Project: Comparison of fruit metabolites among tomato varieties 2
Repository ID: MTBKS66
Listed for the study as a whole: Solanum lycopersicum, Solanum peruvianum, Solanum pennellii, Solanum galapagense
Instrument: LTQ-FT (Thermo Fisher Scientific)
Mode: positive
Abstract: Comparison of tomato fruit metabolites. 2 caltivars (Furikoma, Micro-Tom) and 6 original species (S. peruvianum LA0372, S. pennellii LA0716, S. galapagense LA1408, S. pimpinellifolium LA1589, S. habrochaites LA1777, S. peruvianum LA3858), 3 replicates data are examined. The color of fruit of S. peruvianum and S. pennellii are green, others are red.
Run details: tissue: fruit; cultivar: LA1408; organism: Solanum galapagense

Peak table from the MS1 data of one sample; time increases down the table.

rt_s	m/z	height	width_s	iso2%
1126	1432.660	6.0e4	6	-
1126	249.206	2.9e4	24	-
1126	725.346	9.2e3	10	-
1128	459.216	6.3e4	8	-
1128	142.098	6.1e4	20	-
1128	1101.698	3.2e4	28	-
1128	224.186	1.5e4	30	-
1128	541.281	1.3e4	11	-
1128	818.914	1.3e4	14	-
1128	545.944	1.1e4	15	-
1128	716.820	1.1e4	15	-
1128	810.936	9.3e3	21	-
1128	1270.610	6.0e3	15	-
1130	811.422	6.8e4	61	-
1130	236.184	5.2e4	25	-
1130	540.612	4.4e4	27	-
1130	810.398	2.8e4	24	-
1132	612.207	6.6e3	15	-
1134	609.270	6.4e4	28	-
1134	1118.724	1.8e4	23	-
1134	198.185	1.5e4	29	-
1134	810.380	1.2e4	26	-
1134	540.603	6.8e3	10	-
1134	391.284	6.7e3	13	-
1136	1123.679	1.6e4	24	-
1138	348.686	4.9e4	8	-
1138	812.425	1.2e4	7	-
1139	142.098	6.1e4	27	-
1139	378.040	1.9e4	23	-
1141	1212.611	6.6e4	6	-
1141	349.191	4.0e4	6	-
1142	695.315	2.8e4	8	-
1142	695.406	1.8e4	8	-
1144	636.298	3.6e4	11	-
1144	1495.760	2.2e4	17	-
1147	411.114	6.4e4	7	-
1147	499.204	3.4e4	9	-
1147	143.118	1.4e4	33	-
1149	353.146	4.2e4	10	-
1151	933.272	7.2e4	10	-
1151	198.186	1.4e4	9	-
1155	553.773	4.0e4	11	-
1159	811.923	2.6e4	13	-
1161	325.114	3.7e4	12	-
1161	487.168	3.1e4	10	-
1168	457.150	6.7e4	16	-
1170	847.699	7.0e4	9	-
1170	570.291	7.0e4	18	-
1170	815.424	4.9e4	12	-
1170	235.178	4.0e4	41	-
1175	636.800	6.5e4	7	-
1175	554.772	4.1e4	6	-
1185	609.259	1.3e4	12	-
1187	295.103	6.3e4	12	-
1187	468.764	2.9e4	10	-
1187	487.169	2.2e4	10	-
1189	457.169	1.2e4	14	-
1191	450.308	1.5e4	18	-
1193	142.098	7.3e4	10	-
1193	594.390	2.9e4	13	-
1193	810.900	1.1e4	20	-
1195	380.039	8.7e3	32	-
1198	1118.731	1.3e4	12	-
1199	534.269	2.2e4	7	-
1199	376.043	2.1e4	14	-
1199	207.160	1.1e4	11	-
1201	378.040	2.6e4	10	-
1203	142.098	5.6e4	12	-
1203	540.602	8.5e3	13	-
1205	611.121	3.1e4	8	-
1206	594.391	7.0e4	8	-
1206	1222.269	2.1e4	7	-
1206	630.642	1.8e4	7	-
1206	1147.086	1.6e4	7	-
1208	525.770	5.9e4	8	-
1208	534.294	3.8e4	10	-
1208	444.753	3.4e4	8	-
1208	432.350	2.8e4	7	-
1211	224.186	1.4e4	27	-
1213	578.406	5.5e4	11	-
1213	517.781	3.8e4	7	-
1213	1034.525	2.7e4	5	-
1213	266.233	2.5e4	23	-
1215	976.514	4.6e4	5	-
1215	143.118	1.5e4	41	-
1217	377.042	5.5e4	27	-
1217	814.460	4.0e4	22	-
1217	469.354	2.2e4	22	-
1217	207.159	9.6e3	11	-
1217	810.937	9.5e3	20	-
1218	609.271	7.2e4	28	-
1218	236.184	4.9e4	13	-
1218	635.808	4.5e4	20	-
1218	810.398	2.3e4	29	-
1218	381.036	1.4e4	11	-
1218	382.030	1.2e4	18	-
1218	469.348	5.4e3	13	-
1220	1270.610	2.2e4	16	-
1222	541.282	1.6e4	28	-
1222	294.264	1.5e4	26	-
1222	224.186	1.5e4	21	-
1222	1123.680	1.4e4	24	-
1222	810.378	9.9e3	15	-
1222	814.440	6.8e3	11	-
1222	235.196	4.1e3	11	-
1224	1118.726	2.1e4	26	-
1224	810.900	2.0e4	36	-
1224	1102.707	1.9e4	58	-
1224	195.088	1.4e4	13	-
1224	308.001	1.1e4	15	-
1224	324.207	1.1e4	16	-
1226	923.869	4.7e4	6	-
1226	818.414	1.4e4	20	-
1226	309.998	1.1e4	24	-
1226	810.435	1.0e4	16	-
1228	1048.536	7.2e4	7	-
1228	609.292	2.6e4	24	-
1228	376.042	2.6e4	20	-
1230	377.042	5.9e4	72	-
1230	379.039	5.2e4	21	-
1230	198.185	1.6e4	21	-
1232	525.779	6.7e4	14	-
1232	594.403	5.2e4	12	-
1232	526.279	3.4e4	10	-
1232	458.157	1.9e4	10	-
1232	540.604	7.4e3	17	-
1234	526.788	7.6e4	8	-
1236	295.103	3.9e4	10	-
1238	381.177	3.4e4	5	-
1238	627.811	2.6e4	17	-
1238	325.114	1.9e4	21	-
1238	142.097	1.4e4	27	-
1239	142.098	8.0e4	43	-
1243	566.782	4.9e4	8	-
1243	295.103	3.7e4	8	-
1243	609.301	9.9e3	76	-
1245	236.184	4.2e4	8	-
1245	142.098	9.4e3	40	-
1245	811.399	8.3e3	13	-
1249	389.085	2.0e4	10	-
1251	479.104	7.9e4	8	-
1251	290.087	5.3e4	10	-
1251	959.404	4.7e4	10	-
1251	1373.629	3.5e4	10	-
1251	435.130	2.3e4	8	-
1251	351.126	2.1e4	8	-
1251	985.480	2.0e4	10	-
1253	381.172	3.9e4	10	-
1255	379.039	5.6e4	40	-
1255	376.034	5.6e4	42	-
1255	854.380	1.4e4	14	-
1255	143.101	9.7e3	28	-
1257	1357.569	3.6e4	13	-
1257	610.213	1.0e4	44	-
1259	198.185	1.8e4	110	-
1259	195.088	1.6e4	38	-
1259	612.210	1.2e4	21	-
1261	1375.581	5.5e4	7	-
1261	707.297	3.4e4	9	-
1261	1033.526	2.3e4	7	-
1261	1270.583	1.9e4	15	-
1261	295.103	1.1e4	24	-
1263	1367.647	3.2e4	9	-
1265	457.150	9.8e3	24	-
1267	741.445	7.1e4	13	-
1267	598.808	4.0e4	8	-
1267	1360.151	3.6e4	8	-
1267	680.829	3.1e4	10	-
1267	903.476	1.8e4	13	-
1267	810.937	1.3e4	13	-
1267	207.159	1.3e4	54	-
1267	224.186	1.2e4	15	-
1270	511.304	2.1e4	8	-
1270	540.939	7.5e3	23	-
1272	554.781	7.6e4	6	-
1272	524.771	4.3e4	10	-
1272	592.385	4.1e4	8	-
1274	1365.544	4.8e4	7	-
1274	1048.504	2.0e4	8	-
1274	1227.606	1.9e4	8	-
1274	458.159	1.4e4	12	-
1274	294.264	1.3e4	14	-
1275	1024.408	7.4e4	9	-
1275	1024.659	6.2e4	7	-
1275	590.395	4.1e4	5	-
1275	523.773	3.3e4	5	-
1275	224.186	1.3e4	17	-
1275	818.413	1.1e4	17	-
1277	142.098	7.5e4	11	-
1277	1028.510	6.8e4	7	-
1277	249.206	3.4e4	99	-
1277	258.243	2.2e4	9	-
1277	506.203	2.1e4	7	-
1277	143.118	1.4e4	35	-
1279	949.263	7.8e4	7	-
1281	382.029	1.2e4	30	-
1283	435.129	3.3e4	8	-
1283	265.144	2.6e4	10	-
1283	610.274	2.5e4	88	-
1283	1139.654	1.2e4	15	-
